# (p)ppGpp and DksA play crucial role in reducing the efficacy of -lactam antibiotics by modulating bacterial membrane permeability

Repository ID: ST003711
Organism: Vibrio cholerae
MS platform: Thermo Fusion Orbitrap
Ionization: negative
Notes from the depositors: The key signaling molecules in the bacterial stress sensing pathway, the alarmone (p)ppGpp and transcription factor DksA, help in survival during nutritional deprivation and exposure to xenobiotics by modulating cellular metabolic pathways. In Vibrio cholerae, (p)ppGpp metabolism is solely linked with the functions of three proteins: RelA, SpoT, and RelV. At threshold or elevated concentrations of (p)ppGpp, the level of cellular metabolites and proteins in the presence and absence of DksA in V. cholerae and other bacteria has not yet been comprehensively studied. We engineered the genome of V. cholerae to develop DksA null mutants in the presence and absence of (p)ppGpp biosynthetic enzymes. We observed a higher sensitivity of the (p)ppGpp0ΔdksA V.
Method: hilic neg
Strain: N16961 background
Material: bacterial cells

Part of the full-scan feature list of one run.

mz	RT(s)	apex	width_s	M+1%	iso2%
342.726	246	6.1e3	41	-	-
207.028	246	5.7e3	30	-	-
587.009	246	4.8e3	18	-	-
392.909	248	5.0e4	34	-	-
468.838	248	3.9e4	32	-	-
466.841	248	3.4e4	32	-	-
542.771	248	2.7e4	34	-	-
343.020	248	2.6e4	53	-	-
544.768	248	1.8e4	32	-	-
616.704	248	1.6e4	32	-	-
450.867	248	1.6e4	32	-	-
526.797	248	1.3e4	32	-	-
690.636	248	1.2e4	32	-	-
600.730	248	1.1e4	34	-	-
115.921	248	1.1e4	62	-	-
479.129	248	9.1e3	37	-	-
614.706	248	8.5e3	28	-	-
419.928	248	8.0e3	27	-	-
676.915	248	7.6e3	27	-	-
748.595	248	7.2e3	23	-	-
750.592	248	7.2e3	23	-	-
676.659	248	7.1e3	28	-	-
108.021	248	7.0e3	103	-	-
766.566	248	6.8e3	23	-	-
351.014	248	6.5e3	27	-	-
620.699	248	6.4e3	28	-	-
280.812	248	5.2e3	34	-	-
752.590	248	4.8e3	12	-	-
394.906	249	3.7e4	35	-	-
112.896	249	2.7e4	60	-	-
296.934	249	1.7e4	37	-	-
125.035	249	1.1e4	50	-	-
178.044	249	1.0e4	32	-	-
528.794	249	9.5e3	32	-	-
298.932	249	9.2e3	28	-	-
524.800	249	8.7e3	37	-	-
674.662	249	8.2e3	32	-	-
227.005	249	7.2e3	113	-	-
600.156	249	6.6e3	12	-	-
372.988	249	6.4e3	129	-	-
